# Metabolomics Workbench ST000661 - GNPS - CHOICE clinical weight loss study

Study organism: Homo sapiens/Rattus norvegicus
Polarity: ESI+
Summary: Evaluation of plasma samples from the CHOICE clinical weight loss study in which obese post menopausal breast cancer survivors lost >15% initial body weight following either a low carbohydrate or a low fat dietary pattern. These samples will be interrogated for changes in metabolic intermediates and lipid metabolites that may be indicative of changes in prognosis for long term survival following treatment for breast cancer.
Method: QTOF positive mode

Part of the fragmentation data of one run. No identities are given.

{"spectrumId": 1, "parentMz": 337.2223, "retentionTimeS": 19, "mz": [279.0934, 216.9486, 337.2223, 277.0282, 214.9526, 116.9701, 195.0373, 59.0631, 256.9665, 254.1518, 236.1371, 295.1559, 143.1187, 174.9238, 201.0455, 198.9550, 172.9451, 196.9439, 295.0332, 257.0003, 59.0710, 235.1596, 232.9842, 98.9777, 172.9785, 154.9339, 84.0822, 234.9509], "height": [100, 99, 63, 58, 50, 34, 31, 24, 23, 23, 20, 19, 17, 15, 12, 10, 9, 9, 8, 7, 6, 4, 4, 4, 4, 3, 3, 2]}

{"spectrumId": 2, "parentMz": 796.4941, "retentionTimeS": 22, "mz": [796.4974, 133.0861, 177.1118, 89.0610, 793.0955, 221.1389, 793.9692, 265.1645, 309.1919, 353.2199, 267.1712, 790.8088, 87.0456, 199.1250, 175.0958, 792.2424, 131.0702, 793.2976, 243.1522, 124.0809, 117.0917, 146.0940, 789.7081, 767.4688, 696.4326, 791.4791, 784.4969, 155.0988, 113.0597, 397.2392, 794.5239, 73.0677, 295.6910, 168.1074, 317.7069, 327.2195], "height": [100, 11, 8, 5, 3, 3, 3, 2, 2, 2, 2, 2, 1, 1, 1, 1, 1, 1, 1, 1, 1, 1, 1, 1, 1, 1, 1, 1, 1, 1, 1, 1, 1, 1, 1, 1]}

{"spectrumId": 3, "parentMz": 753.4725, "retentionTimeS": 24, "mz": [753.4728, 267.1706, 744.9691, 751.0016, 671.1566, 177.1096, 573.3488, 221.1401, 89.0641, 133.0850, 155.1008, 124.0854], "height": [100, 10, 9, 8, 8, 5, 5, 4, 4, 4, 4, 1]}

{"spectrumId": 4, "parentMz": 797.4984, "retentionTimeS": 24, "mz": [797.4986, 794.8221, 794.8738, 794.9176, 453.1814, 89.0662, 633.1329, 213.1194, 795.6317, 156.1020, 133.0839, 87.0463], "height": [100, 13, 13, 13, 10, 10, 8, 5, 3, 3, 3, 2]}

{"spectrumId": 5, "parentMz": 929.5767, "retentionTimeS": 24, "mz": [831.5193, 218.1268, 849.7498, 300.9556], "height": [100, 68, 67, 40]}

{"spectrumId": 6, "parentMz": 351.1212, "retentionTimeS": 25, "mz": [252.9191, 333.2253, 297.1914, 306.9166, 176.8721, 160.9075, 253.0968, 136.9396, 252.8393, 205.1552, 110.9435, 333.2420, 269.0651, 108.9445], "height": [100, 66, 63, 34, 32, 25, 23, 17, 15, 10, 10, 9, 8, 5]}

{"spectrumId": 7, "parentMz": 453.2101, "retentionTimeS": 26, "mz": [453.2150, 355.0924, 354.9398, 270.9463, 272.9489, 136.9377, 393.0446, 294.9263, 178.8700, 259.0713, 234.9119], "height": [100, 11, 9, 9, 4, 4, 3, 3, 2, 1, 1]}

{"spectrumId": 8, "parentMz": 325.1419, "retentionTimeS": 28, "mz": [325.1456, 59.0740, 91.0565, 190.1448, 182.0744, 308.1746, 284.1038, 265.0059, 242.1095, 235.1433, 98.9753, 116.9670, 251.1185], "height": [100, 26, 12, 12, 12, 11, 11, 10, 10, 10, 8, 7, 3]}

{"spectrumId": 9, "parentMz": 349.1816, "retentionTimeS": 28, "mz": [331.2186, 331.1736, 153.1341, 331.1929, 116.9689, 195.0346, 286.8948, 185.1297, 169.0502, 147.0448, 322.1410, 289.1271, 159.0982, 220.1052], "height": [100, 55, 46, 45, 43, 35, 25, 20, 19, 18, 18, 17, 13, 7]}

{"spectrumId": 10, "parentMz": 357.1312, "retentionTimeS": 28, "mz": [357.1335, 322.1503, 304.1404, 204.0811, 297.1793, 213.1183, 304.1784, 297.1536, 96.0506, 161.0596, 279.1609, 269.1299, 187.0540, 183.0837, 135.0462, 131.0631], "height": [100, 64, 37, 12, 11, 9, 8, 8, 5, 4, 3, 3, 2, 2, 2, 2]}

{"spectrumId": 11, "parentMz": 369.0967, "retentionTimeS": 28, "mz": [195.0363, 308.9638, 351.2284, 145.0949, 135.0807, 59.0675], "height": [100, 72, 19, 12, 12, 8]}

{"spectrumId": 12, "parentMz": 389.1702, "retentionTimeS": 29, "mz": [195.0358, 116.9682, 371.0556, 134.9783, 329.0077], "height": [100, 31, 18, 5, 2]}

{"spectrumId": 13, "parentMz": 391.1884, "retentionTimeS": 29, "mz": [391.1937, 195.0358, 149.0232, 197.1650, 196.0403, 350.0833, 116.9688, 197.0379, 303.1158, 331.2096, 373.1732, 177.0863, 283.1529, 197.0523, 330.9632, 197.1246, 374.2402, 331.1184, 147.0427, 167.0278, 134.9780, 229.0840, 337.2609, 137.0740, 207.0993, 197.1851, 196.0655, 373.0595, 355.2728, 308.1733, 153.1411, 59.0664, 117.9737, 113.1353, 359.2067, 355.2050], "height": [100, 89, 62, 50, 50, 38, 35, 29, 28, 27, 25, 25, 24, 16, 16, 15, 14, 13, 12, 11, 10, 9, 8, 8, 6, 6, 6, 6, 6, 5, 4, 3, 3, 3, 3, 3]}

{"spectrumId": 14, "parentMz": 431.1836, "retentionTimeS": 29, "mz": [237.0821, 195.0357, 431.1821, 116.9681, 153.1383, 311.0899, 139.1222, 348.9572], "height": [100, 73, 53, 22, 4, 3, 3, 2]}

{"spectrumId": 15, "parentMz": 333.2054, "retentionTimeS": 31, "mz": [139.1229, 333.2024, 195.0349, 116.9677, 315.1980, 201.0927, 287.1714, 195.0455, 145.0639, 315.1727, 165.0892, 109.1064, 213.1038, 315.2248, 315.1346, 291.1393, 287.2006, 279.1750, 114.9671, 145.0813, 231.1167, 209.1358, 203.1351, 190.1331, 273.1836, 150.0600, 117.0685, 173.0977, 255.1063, 176.0803, 161.1357, 148.1232], "height": [100, 96, 73, 37, 37, 31, 23, 15, 14, 13, 12, 12, 11, 10, 10, 10, 10, 10, 8, 7, 6, 5, 5, 5, 5, 5, 4, 4, 3, 3, 2, 2]}

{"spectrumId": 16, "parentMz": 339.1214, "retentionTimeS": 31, "mz": [256.9663, 339.1209, 321.1522, 167.0116, 274.9796, 98.9863, 256.1404, 322.1472, 321.1631, 98.9767, 279.1090, 260.9614, 180.9749, 59.0724, 158.9959, 324.1594, 297.9944, 219.1091, 194.9245, 127.0853, 219.0141, 147.0453], "height": [100, 93, 20, 19, 18, 14, 12, 10, 10, 10, 9, 9, 7, 7, 7, 7, 6, 5, 5, 3, 3, 2]}

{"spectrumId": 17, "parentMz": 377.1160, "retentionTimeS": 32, "mz": [256.9649, 197.0774, 183.1517, 165.1399, 360.1429, 183.1157, 219.0997, 359.2266, 157.1196, 317.1499, 295.1255, 98.9765, 303.1656], "height": [100, 16, 13, 10, 7, 7, 6, 5, 5, 5, 4, 3, 2]}

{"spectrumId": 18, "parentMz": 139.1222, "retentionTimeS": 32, "mz": [139.1229, 82.0543, 81.0468, 69.0461, 95.0623, 96.0691, 56.0567, 97.0778, 55.0526, 55.0447, 56.9683, 54.0414, 93.0497, 54.0357, 90.9538], "height": [100, 19, 11, 5, 3, 2, 1, 1, 1, 1, 1, 1, 1, 1, 1]}

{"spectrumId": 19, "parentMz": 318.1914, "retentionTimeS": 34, "mz": [318.1877, 300.2101, 258.1516, 223.1156, 211.0811, 301.1627, 55.0593, 223.1378, 195.0990, 172.9535, 283.1573, 272.2039, 257.9635, 216.9431, 131.0883, 273.1531, 216.9566, 214.9603, 167.1082, 113.0551], "height": [100, 54, 31, 23, 22, 20, 17, 17, 16, 15, 13, 13, 12, 11, 9, 6, 6, 6, 5, 4]}

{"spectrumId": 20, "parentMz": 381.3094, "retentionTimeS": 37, "mz": [363.1891, 381.3105, 195.0373, 321.2200, 172.9444, 345.2528, 303.1581, 59.0683, 346.2744, 150.0314, 363.2598, 149.0198, 166.0120], "height": [100, 88, 58, 54, 44, 42, 39, 29, 28, 28, 21, 18, 10]}

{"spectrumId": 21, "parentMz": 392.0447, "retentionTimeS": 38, "mz": [376.2626, 195.0357, 350.9522, 351.0360, 375.1946], "height": [100, 14, 13, 13, 10]}

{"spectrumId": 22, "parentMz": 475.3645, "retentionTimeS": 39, "mz": [475.3665, 376.2594, 415.2138, 100.1128, 302.1845, 281.1833, 416.2170, 414.2086, 59.0640, 414.9525, 355.2144, 195.0343, 415.2413], "height": [100, 73, 15, 9, 5, 4, 4, 4, 3, 2, 2, 2, 2]}

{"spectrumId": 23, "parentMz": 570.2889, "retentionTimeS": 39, "mz": [195.0360, 570.2898, 116.9681, 376.2627, 134.9787], "height": [100, 75, 11, 2, 2]}

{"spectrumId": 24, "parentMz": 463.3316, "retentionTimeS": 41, "mz": [376.2608, 195.0351, 445.2217, 116.9715, 297.0577, 446.1249, 405.2627, 385.2324, 196.0410, 361.9227, 297.0905], "height": [100, 94, 44, 17, 12, 7, 7, 7, 5, 3, 3]}

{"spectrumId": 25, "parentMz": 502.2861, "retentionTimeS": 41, "mz": [195.0374, 308.1852, 502.2789, 373.1866, 116.9692, 485.3230, 424.1576, 467.2186, 209.1238, 88.0761, 103.0422, 457.2909, 442.1429, 218.1123, 135.0808, 277.2176, 87.0425, 461.2646, 447.8994, 415.2109, 179.1095, 467.2592, 134.9777, 130.0496, 119.0512], "height": [100, 34, 30, 23, 16, 11, 11, 7, 6, 5, 4, 4, 4, 4, 4, 3, 3, 3, 3, 3, 2, 2, 2, 2, 2]}

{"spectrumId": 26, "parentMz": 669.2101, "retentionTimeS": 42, "mz": [669.2064, 441.9814, 618.0087, 636.0195, 635.0522, 635.0184, 617.9934, 555.0944, 195.0414, 651.1170, 59.0623], "height": [100, 58, 26, 23, 19, 14, 14, 13, 12, 9, 8]}

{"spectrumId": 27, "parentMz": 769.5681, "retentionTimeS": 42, "mz": [376.2611, 393.2963, 709.2679, 377.2679, 277.2164, 394.2845, 394.3265], "height": [100, 60, 54, 46, 34, 30, 10]}

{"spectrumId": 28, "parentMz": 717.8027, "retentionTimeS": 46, "mz": [717.8038, 712.1348, 133.0865, 706.0909, 89.0577, 184.0750, 238.1872, 177.1117, 277.2179, 146.0926, 113.0598], "height": [100, 12, 8, 7, 5, 4, 4, 3, 1, 1, 1]}

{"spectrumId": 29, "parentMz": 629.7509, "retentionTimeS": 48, "mz": [629.7505, 624.0714, 133.0867, 89.0657, 177.1133, 265.1739, 221.1390, 315.2340, 57.0844, 117.0977, 233.1836], "height": [100, 25, 13, 4, 4, 3, 3, 2, 2, 1, 1]}

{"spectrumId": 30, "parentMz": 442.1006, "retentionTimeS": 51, "mz": [329.0197, 407.0581, 442.1021, 329.0028, 347.0163, 347.0360, 250.9686], "height": [100, 69, 54, 22, 15, 10, 4]}

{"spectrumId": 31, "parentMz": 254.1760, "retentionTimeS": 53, "mz": [116.9680, 209.1529, 196.0377, 195.0359, 254.1753, 59.0628, 237.1471, 117.9716, 196.1306, 135.0829, 57.0714, 237.1683, 195.1372, 57.0797, 135.9849, 167.0852, 114.9553, 134.9782, 219.1315, 127.0876, 103.0752, 177.1263, 168.1435, 148.0733, 135.1151, 179.1171, 151.0708, 60.0779, 134.1061, 127.0953, 153.0934, 60.0697, 236.1783, 57.0890, 125.0582, 109.1065], "height": [100, 89, 80, 65, 47, 46, 37, 23, 22, 18, 15, 12, 11, 11, 10, 10, 10, 9, 9, 9, 8, 8, 8, 7, 7, 5, 5, 5, 5, 5, 4, 3, 3, 3, 2, 2]}

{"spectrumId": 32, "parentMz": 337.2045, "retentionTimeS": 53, "mz": [319.1859, 249.1484, 201.0475, 216.9508, 198.9638, 319.2358, 279.0913, 196.1020, 256.9628, 214.9508, 195.0289, 59.0702, 116.9700], "height": [100, 49, 41, 37, 33, 28, 25, 22, 12, 11, 11, 6, 4]}

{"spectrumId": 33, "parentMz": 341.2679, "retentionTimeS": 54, "mz": [214.9533, 281.2552, 306.1965, 160.0345, 84.0795, 122.0696, 98.9744, 299.1021, 165.0701, 71.0873], "height": [100, 72, 38, 27, 26, 24, 21, 12, 9, 6]}

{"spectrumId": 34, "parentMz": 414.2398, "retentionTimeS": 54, "mz": [232.9861, 397.2745, 312.9248, 330.9271, 293.0064, 95.0853], "height": [100, 54, 36, 25, 23, 7]}

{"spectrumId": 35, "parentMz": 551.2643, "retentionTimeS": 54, "mz": [551.2709, 449.1538, 495.2061, 393.0949, 450.1510, 495.2309, 490.9743, 59.0647, 407.1760, 116.9700, 456.0821, 394.0911, 195.0436, 102.0887], "height": [100, 23, 17, 13, 12, 11, 6, 5, 3, 3, 2, 2, 1, 1]}

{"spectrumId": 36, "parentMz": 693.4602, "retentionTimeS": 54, "mz": [693.4606, 684.9229, 633.1851, 133.0906, 277.2162, 633.1564, 589.1501, 59.0626, 684.9690, 457.2969], "height": [100, 8, 7, 7, 6, 5, 3, 2, 2, 1]}

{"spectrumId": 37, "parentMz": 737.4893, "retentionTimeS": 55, "mz": [737.4874, 681.1238, 233.1961], "height": [100, 9, 5]}

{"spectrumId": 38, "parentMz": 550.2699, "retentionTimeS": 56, "mz": [550.2700, 449.1494, 494.2058, 393.0856, 337.0224, 260.9922, 548.5413, 102.0925], "height": [100, 34, 24, 14, 3, 2, 1, 1]}

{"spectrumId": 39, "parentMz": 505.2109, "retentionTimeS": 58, "mz": [449.1467, 393.0848, 337.0209, 392.0323, 195.0358, 332.0002, 391.0241, 313.9877, 445.0754, 445.0027, 410.0486, 449.2068, 116.9709, 393.1217, 445.1351], "height": [100, 97, 91, 42, 36, 31, 31, 25, 18, 15, 14, 11, 7, 7, 4]}

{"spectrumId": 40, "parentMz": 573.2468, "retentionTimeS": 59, "mz": [195.0351, 555.0549, 573.2399, 513.1136, 513.2328, 500.2087, 69.0469, 116.9676, 532.1246, 513.0746, 134.9767, 355.0469, 555.2109, 406.9216, 517.2169, 513.1666, 510.1035, 268.9716], "height": [100, 23, 22, 20, 14, 14, 14, 13, 11, 8, 6, 5, 5, 4, 3, 3, 3, 2]}
